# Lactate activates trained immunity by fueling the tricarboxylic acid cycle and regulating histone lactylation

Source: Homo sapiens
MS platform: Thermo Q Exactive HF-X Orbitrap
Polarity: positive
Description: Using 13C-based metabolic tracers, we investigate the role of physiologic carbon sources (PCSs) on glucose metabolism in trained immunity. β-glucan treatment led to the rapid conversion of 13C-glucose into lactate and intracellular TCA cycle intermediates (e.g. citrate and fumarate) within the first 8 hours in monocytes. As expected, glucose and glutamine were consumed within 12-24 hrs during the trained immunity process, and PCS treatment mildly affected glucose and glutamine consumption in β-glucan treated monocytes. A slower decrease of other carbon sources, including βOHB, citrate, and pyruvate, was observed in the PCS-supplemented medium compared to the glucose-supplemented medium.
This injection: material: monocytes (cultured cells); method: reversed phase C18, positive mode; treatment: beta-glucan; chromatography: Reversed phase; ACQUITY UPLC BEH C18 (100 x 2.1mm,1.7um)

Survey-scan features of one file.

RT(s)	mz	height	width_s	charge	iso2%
649	427.3930	1.4e5	5	1	-
649	603.4596	8.5e4	4	1	-
649	483.4194	8.3e4	4	1	-
649	505.4016	7.4e4	4	-	-
649	608.5612	4.9e4	30	1	-
649	530.5272	4.7e4	6	1	-
649	437.7374	4.6e4	5	1	-
649	613.5157	4.5e4	22	1	-
649	646.5761	4.3e4	8	1	-
649	633.5070	4.1e4	12	1	-
649	412.7302	4.0e4	3	2	-
649	592.4703	3.4e4	7	1	-
649	465.4086	3.0e4	3	-	-
649	439.7530	2.8e4	4	-	-
649	420.7163	2.5e4	4	-	-
649	598.5038	2.4e4	5	1	-
649	487.3755	2.4e4	4	-	-
649	456.4197	2.3e4	5	-	-
649	431.7668	2.1e4	5	-	-
649	433.3067	1.8e4	10	2	-
649	417.7512	1.7e4	5	-	-
649	575.4279	1.5e4	6	-	-
649	606.5444	1.5e4	29	-	-
649	396.4195	1.5e4	6	-	-
649	615.5322	1.4e4	29	-	-
649	611.5004	1.3e4	23	1	-
649	636.5913	1.3e4	19	-	-
649	579.3495	1.3e4	12	2	-
649	553.6034	1.3e4	5	-	-
649	563.4661	1.2e4	6	-	-
649	427.7528	1.2e4	8	-	-
649	581.4534	1.2e4	16	-	-
649	465.3488	1.2e4	8	-	-
649	483.2499	1.2e4	22	-	-
649	597.3397	1.2e4	18	-	-
649	535.4353	1.1e4	10	-	-
649	423.7779	1.1e4	6	-	-
649	461.7589	1.1e4	5	-	-
649	461.2598	1.1e4	5	-	-
649	620.5470	1.0e4	12	-	-
649	556.4691	9.5e3	6	-	-
649	505.2326	9.3e3	11	-	-
649	559.4712	9.2e3	11	-	-
650	582.4854	9.1e4	4	1	-
650	580.2327	6.1e4	7	1	35
650	623.3854	5.8e4	4	-	-
650	508.3033	4.7e4	6	1	-
650	542.4933	4.4e4	4	-	-
650	629.4748	4.0e4	10	1	-
650	560.5029	3.9e4	4	-	-
650	615.4974	3.8e4	8	1	-
650	564.2601	3.5e4	6	-	-
650	631.4947	3.4e4	5	-	-
650	591.5345	3.4e4	24	-	-
650	425.7483	2.8e4	16	2	-
650	640.2303	2.8e4	4	1	-
650	408.4197	2.5e4	5	-	-
650	607.4926	2.0e4	9	1	-
650	575.5015	2.0e4	8	-	-
650	399.1773	1.7e4	28	-	-
650	458.3988	1.6e4	4	-	-
650	579.2364	1.5e4	6	-	-
650	602.2149	1.3e4	5	-	-
650	588.3551	1.2e4	15	2	-
650	431.2086	1.0e4	16	-	-
650	421.2709	9.6e3	9	-	-
652	631.5263	1.2e5	7	1	9
652	626.5710	5.1e4	8	1	-
652	640.4537	2.0e4	3	-	-
653	406.3675	1.2e5	4	1	-
653	411.3229	7.8e4	4	1	-
653	433.7534	5.5e4	6	2	-
653	402.3726	5.4e4	4	-	-
653	441.7397	4.6e4	5	2	-
653	500.3133	3.5e4	8	1	-
653	441.3123	3.0e4	4	-	-
653	557.4171	2.2e4	9	-	-
653	544.4701	1.9e4	4	-	-
653	426.4084	1.7e4	4	-	-
653	615.5791	1.6e4	6	-	-
653	441.2412	1.3e4	5	-	-
653	478.4615	1.3e4	9	-	-
653	613.2450	1.2e4	7	-	-
653	504.4773	1.2e4	5	-	-
653	581.4171	1.0e4	11	-	-
653	630.4459	1.1e5	6	1	7
653	593.5977	4.3e4	8	1	-
653	453.3697	3.6e4	4	1	-
653	413.3772	3.0e4	5	1	-
653	540.3296	2.9e4	8	1	-
653	407.2601	2.8e4	3	-	-
653	601.4440	2.6e4	4	1	-
653	397.3047	2.3e4	4	-	-
653	481.4012	1.9e4	4	-	-
653	561.4508	1.6e4	5	-	-
653	596.4883	1.4e4	5	-	-
653	477.3913	1.4e4	6	-	-
653	399.3250	1.3e4	6	-	-
653	405.3720	1.2e4	3	-	-
653	421.3072	1.0e4	4	-	-
653	432.4193	9.4e3	7	-	-
654	574.4800	8.8e4	4	1	-
654	550.2174	3.0e4	4	1	-
654	435.3810	1.5e4	8	-	-
655	623.4414	1.2e5	4	1	7
655	607.3913	8.6e4	3	1	12
655	437.7378	7.7e4	4	2	-
655	445.7239	5.6e4	4	2	-
655	534.4879	5.4e4	4	1	-
655	645.4480	4.8e4	5	1	-
655	640.4921	4.3e4	6	1	-
655	638.2143	4.1e4	4	1	31
655	471.3972	4.0e4	3	1	-
655	595.4719	3.9e4	4	1	-
655	615.1380	3.3e4	4	1	41
655	445.2257	2.5e4	3	-	-
655	623.5026	2.5e4	6	1	-
655	552.4982	2.4e4	4	1	-
655	629.3716	2.2e4	3	1	-
655	577.1258	2.2e4	3	1	-
655	508.2819	2.0e4	4	-	-
655	635.5216	1.7e4	3	-	-
655	583.4325	1.1e4	5	1	-
655	419.3157	9.1e3	16	-	-
656	599.4280	6.7e4	4	1	-
656	601.4605	6.7e4	4	1	-
656	593.1572	5.7e4	4	1	27
656	397.3822	3.7e4	4	1	-
656	634.4789	1.5e4	5	-	-
656	611.1535	1.4e4	3	-	-
656	609.5922	1.2e4	4	-	-
656	552.4620	1.1e4	8	-	-
656	558.4203	1.1e4	8	-	-
657	451.3751	5.5e4	4	1	-
657	427.4139	3.3e4	4	1	-
657	450.7724	3.0e4	5	2	-
657	429.3931	3.0e4	4	-	-
657	420.4194	1.9e4	4	-	-
657	449.3960	1.7e4	4	1	-
657	594.4724	1.4e4	4	-	-
657	411.3825	1.4e4	5	-	-
657	395.3876	1.2e4	6	-	-
657	461.7699	9.8e3	4	2	-
657	550.3292	1.7e5	8	1	-
657	466.7477	1.6e5	5	2	-
657	466.2493	4.5e4	5	-	-
657	416.2331	2.1e4	6	-	-
657	492.7552	2.0e4	4	2	-
657	500.7414	1.4e4	4	2	-
657	468.7445	1.3e4	4	2	-
657	531.7270	1.2e4	4	-	-
657	401.2582	1.1e4	5	-	-
657	465.7499	9.2e3	4	-	-
658	627.4755	6.6e4	3	1	-
658	416.7317	6.6e4	6	2	-
658	450.2974	5.7e4	5	1	-
658	430.3753	4.2e4	6	-	-
659	649.4575	7.4e4	4	-	-
659	408.7455	6.7e4	5	2	-
659	408.7161	6.1e4	5	2	-
659	497.4132	3.9e4	4	1	-
659	434.2661	1.7e4	4	-	-
659	563.2303	1.5e4	5	1	-
659	400.7567	1.1e4	5	-	-
659	425.3661	9.1e3	41	-	-
659	400.7300	8.0e4	4	2	-
659	408.2176	2.3e4	4	-	-
659	392.7412	1.9e4	4	2	-
659	470.4352	1.8e4	4	1	-
659	479.7590	1.4e4	4	2	-
659	617.4528	1.4e4	4	1	-
659	425.3771	1.2e4	5	-	-
659	446.4350	1.1e4	4	-	-
659	422.4351	1.1e4	7	-	-
660	433.7238	3.7e4	3	2	-
660	601.5166	2.6e4	7	1	-
660	507.4018	1.4e4	3	-	-
660	552.3291	1.4e4	7	-	-
660	417.7491	1.3e4	3	2	-
660	467.4088	1.0e4	6	2	-
660	626.5216	9.8e3	5	-	-
660	492.4772	1.1e5	3	1	6
660	532.4699	1.0e5	3	1	6
660	510.4878	7.4e4	3	1	-
660	425.7378	4.1e4	4	2	-
660	433.2256	1.4e4	3	-	-
660	410.4350	1.1e4	3	-	-
661	432.3828	9.8e3	4	-	-
663	421.7534	1.7e5	5	2	-
663	429.7397	1.6e5	5	2	-
663	446.7612	1.5e5	4	2	-
663	476.3134	1.3e5	5	1	4
663	454.7476	1.2e5	3	2	-
663	526.3288	6.6e4	5	1	-
663	429.2406	5.5e4	6	-	-
663	454.2492	3.7e4	4	-	-
663	589.2462	3.0e4	5	1	-
663	643.4687	3.0e4	6	1	-
663	438.7724	2.8e4	5	2	-
663	413.7645	2.7e4	5	-	-
